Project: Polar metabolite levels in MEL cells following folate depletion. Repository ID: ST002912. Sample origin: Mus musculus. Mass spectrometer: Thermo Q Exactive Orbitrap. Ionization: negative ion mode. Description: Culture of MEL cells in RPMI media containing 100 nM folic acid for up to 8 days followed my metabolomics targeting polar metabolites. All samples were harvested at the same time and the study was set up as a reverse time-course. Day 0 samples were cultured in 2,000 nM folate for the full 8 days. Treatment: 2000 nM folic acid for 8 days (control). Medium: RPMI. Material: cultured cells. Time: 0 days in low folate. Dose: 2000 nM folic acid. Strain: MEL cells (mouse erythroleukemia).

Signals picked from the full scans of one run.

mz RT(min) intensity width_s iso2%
89.794 8.01 2.3e4 9 -
94.950 8.01 2.2e4 9 -
116.960 8.05 2.6e5 78 -
259.005 8.05 1.1e5 12 -
87.020 8.05 1.0e5 16 -
399.101 8.05 9.2e4 25 -
208.047 8.05 8.1e4 81 -
258.922 8.05 6.3e4 51 -
402.549 8.05 5.4e4 12 -
134.048 8.05 5.3e4 32 -
173.958 8.05 5.3e4 30 -
282.253 8.05 5.0e4 32 -
378.136 8.05 4.3e4 9 -
228.206 8.05 3.8e4 12 -
369.100 8.05 3.7e4 14 -
113.000 8.05 3.7e4 25 -
503.197 8.05 3.3e4 39 -
168.955 8.05 3.3e4 12 -
174.955 8.05 3.1e4 9 -
174.017 8.05 3.0e4 18 -
137.105 8.05 2.7e4 9 -
468.960 8.05 2.6e4 12 -
401.059 8.09 5.1e5 81 -
125.900 8.09 1.0e5 14 -
160.950 8.09 9.9e4 76 -
364.120 8.09 8.9e4 12 -
147.067 8.09 4.8e4 14 -
113.025 8.09 4.0e4 35 -
123.057 8.09 4.0e4 9 -
267.234 8.09 3.7e4 12 -
217.047 8.09 3.4e4 14 -
419.069 8.09 3.4e4 21 -
125.036 8.09 3.2e4 14 -
323.063 8.09 3.0e4 9 -
197.959 8.09 2.7e4 21 -
122.086 8.09 2.4e4 9 -
165.020 8.13 4.8e5 81 -
175.062 8.13 1.3e5 23 -
383.116 8.13 1.3e5 16 -
162.041 8.13 9.5e4 69 -
203.093 8.13 8.7e4 14 -
140.966 8.13 6.5e4 53 -
163.113 8.13 4.2e4 14 -
300.040 8.13 3.9e4 65 -
127.015 8.13 3.3e4 19 -
205.160 8.13 3.1e4 12 -
227.093 8.13 2.3e4 14 -
129.025 8.17 8.4e4 21 -
91.022 8.17 6.7e4 64 -
131.018 8.17 4.9e4 23 -
160.026 8.17 4.5e4 46 -
196.075 8.17 4.1e4 9 -
147.036 8.17 3.7e4 12 -
207.013 8.17 3.5e4 9 -
249.150 8.17 3.3e4 25 -
191.108 8.17 3.0e4 12 -
242.104 8.17 2.8e4 9 -
190.950 8.17 2.3e4 19 -
129.031 8.17 2.2e4 14 -
321.047 8.21 3.7e5 69 -
111.020 8.21 2.9e5 9 -
96.978 8.21 2.8e5 44 -
74.994 8.21 1.3e5 65 -
94.993 8.21 1.1e5 83 -
171.078 8.21 1.1e5 14 -
137.987 8.21 6.9e4 32 -
112.004 8.21 4.2e4 25 -
237.009 8.21 4.0e4 32 -
132.031 8.21 3.8e4 30 -
157.051 8.21 3.6e4 16 -
129.068 8.21 3.6e4 53 -
354.962 8.21 3.4e4 14 -
293.035 8.21 3.2e4 16 -
659.117 8.21 3.1e4 12 -
139.938 8.21 2.9e4 16 -
170.083 8.21 2.9e4 9 -
151.052 8.21 2.7e4 9 -
128.981 8.21 2.5e4 16 -
296.027 8.21 2.4e4 14 -
232.925 8.24 9.9e4 65 -
154.948 8.24 7.9e4 16 -
140.979 8.24 4.1e4 23 -
125.036 8.24 3.8e4 12 -
235.171 8.24 3.7e4 12 -
219.035 8.24 3.6e4 14 -
389.987 8.24 3.4e4 16 -
168.051 8.24 3.3e4 12 -
117.056 8.24 3.0e4 9 -
252.995 8.24 2.8e4 9 -
173.082 8.28 2.1e5 14 -
243.028 8.28 1.9e5 37 -
164.039 8.28 1.4e5 14 -
243.063 8.28 4.7e4 14 -
124.041 8.28 4.2e4 19 -
113.036 8.28 3.6e4 16 -
250.987 8.28 3.5e4 28 -
231.013 8.28 3.4e4 14 -
93.035 8.28 3.3e4 19 -
164.981 8.28 3.2e4 14 -
369.009 8.28 3.2e4 9 -
